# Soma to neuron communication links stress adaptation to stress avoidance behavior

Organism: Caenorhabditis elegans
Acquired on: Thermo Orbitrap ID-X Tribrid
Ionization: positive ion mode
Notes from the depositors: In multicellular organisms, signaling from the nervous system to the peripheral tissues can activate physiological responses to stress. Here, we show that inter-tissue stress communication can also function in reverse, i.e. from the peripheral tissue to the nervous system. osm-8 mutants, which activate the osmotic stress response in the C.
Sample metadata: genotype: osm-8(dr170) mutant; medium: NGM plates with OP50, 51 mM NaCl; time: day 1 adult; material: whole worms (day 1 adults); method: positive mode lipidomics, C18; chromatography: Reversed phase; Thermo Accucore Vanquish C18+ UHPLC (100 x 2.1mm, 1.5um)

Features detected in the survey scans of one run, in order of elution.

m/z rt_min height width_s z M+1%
846.5494 4.25 2.6e5 59 1 54
579.0427 4.25 2.5e5 14 - -
395.3517 4.25 1.8e5 15 - -
481.4254 4.25 1.1e5 37 - -
521.6573 4.27 7.5e5 8 3 77
702.4706 4.27 3.9e5 11 1 45
1080.6681 4.27 2.4e5 15 - -
704.4870 4.27 1.5e5 12 - -
538.3867 4.27 1.5e5 12 - -
758.4975 4.27 1.4e5 38 1 61
347.2260 4.27 1.4e5 52 - -
454.3891 4.27 1.4e5 20 - -
760.5124 4.27 1.3e5 26 - -
538.3224 4.27 9.4e4 44 - -
606.3763 4.30 5.4e5 8 1 37
830.5546 4.30 4.2e5 21 1 56
840.5386 4.30 3.2e5 44 - -
938.5771 4.30 1.8e5 5 2 124
720.4462 4.30 1.7e5 17 - -
788.5441 4.30 1.6e5 21 1 51
379.3571 4.30 1.4e5 18 - -
632.3918 4.30 1.1e5 12 - -
377.3415 4.30 9.5e4 20 - -
398.3993 4.32 4.0e5 8 - -
690.4703 4.32 3.2e5 12 1 43
842.5545 4.32 2.9e5 20 1 56
814.5595 4.32 2.7e5 23 1 47
1128.2233 4.32 2.4e5 8 - -
752.1496 4.32 2.2e5 8 3 159
804.5389 4.32 1.4e5 27 - -
658.4082 4.32 1.4e5 17 - -
331.2058 4.32 1.2e5 6 - -
664.0642 4.32 1.2e5 17 3 142
816.5176 4.32 1.1e5 6 - -
796.5119 4.35 3.0e5 15 1 55
995.5932 4.35 2.4e5 14 2 103
608.3926 4.35 2.3e5 8 - -
1030.6599 4.35 1.8e5 17 2 75
808.8665 4.35 1.5e5 14 - -
792.5386 4.35 1.3e5 18 - -
364.3430 4.35 1.3e5 8 - -
708.4443 4.35 1.2e5 6 - -
664.4551 4.35 1.1e5 14 - -
342.3004 4.37 1.9e5 8 - -
654.3321 4.37 1.6e5 6 - -
835.5313 4.37 1.4e5 49 - -
444.3685 4.40 6.7e5 8 1 25
421.2924 4.40 2.5e5 6 - -
287.1854 4.40 1.9e5 8 - -
486.4153 4.40 1.8e5 9 - -
661.4153 4.40 1.5e5 6 - -
344.2068 4.43 2.7e5 503 - -
945.5848 4.43 2.5e5 11 2 89
431.3843 4.43 2.4e5 53 - -
1030.1577 4.43 1.6e5 17 - -
631.0598 4.43 1.3e5 12 - -
776.5437 4.43 1.2e5 15 - -
505.2286 4.43 1.2e5 8 - -
839.5264 4.43 1.0e5 9 - -
355.2268 4.45 4.2e5 8 - -
786.5280 4.45 2.7e5 35 1 56
874.5803 4.45 1.6e5 14 1 56
836.5435 4.48 5.6e5 35 1 49
884.5648 4.50 2.2e5 59 1 67
547.3648 4.50 1.6e5 26 - -
766.5019 4.50 1.5e5 11 - -
820.5485 4.50 1.4e5 6 - -
856.5694 4.53 2.9e5 32 1 54
606.4127 4.53 1.6e5 6 - -
802.5596 4.55 5.5e5 20 1 56
740.4861 4.55 2.3e5 9 - -
886.5792 4.55 1.4e5 15 - -
353.3051 4.55 1.2e5 18 - -
340.3574 4.58 4.4e5 6 - -
496.3399 4.58 4.1e5 6 - -
490.3269 4.58 3.9e5 6 - -
546.8628 4.58 2.4e5 21 - -
784.5128 4.58 1.6e5 17 1 40
754.5014 4.58 1.1e5 23 - -
792.5181 4.58 1.0e5 6 - -
512.3072 4.58 9.8e4 9 - -
402.3215 4.58 9.6e4 30 - -
672.4327 4.60 7.1e5 17 3 123
818.5544 4.60 6.6e5 15 1 50
444.3685 4.60 4.6e5 8 - -
728.8146 4.60 4.3e5 12 3 131
677.4352 4.60 3.7e5 9 1 35
1092.7186 4.60 3.5e5 20 2 148
504.8271 4.60 2.9e5 8 - -
547.1136 4.60 2.9e5 12 - -
842.5327 4.60 2.8e5 29 1 49
421.2925 4.60 2.1e5 6 - -
860.5434 4.60 2.1e5 21 1 61
505.0778 4.60 1.8e5 18 - -
1353.8638 4.60 1.4e5 6 - -
416.3371 4.60 1.1e5 113 - -
1009.1482 4.63 8.4e5 9 - -
812.5438 4.63 5.0e5 32 1 49
1009.6497 4.63 3.8e5 8 - -
774.5281 4.63 3.2e5 30 1 46
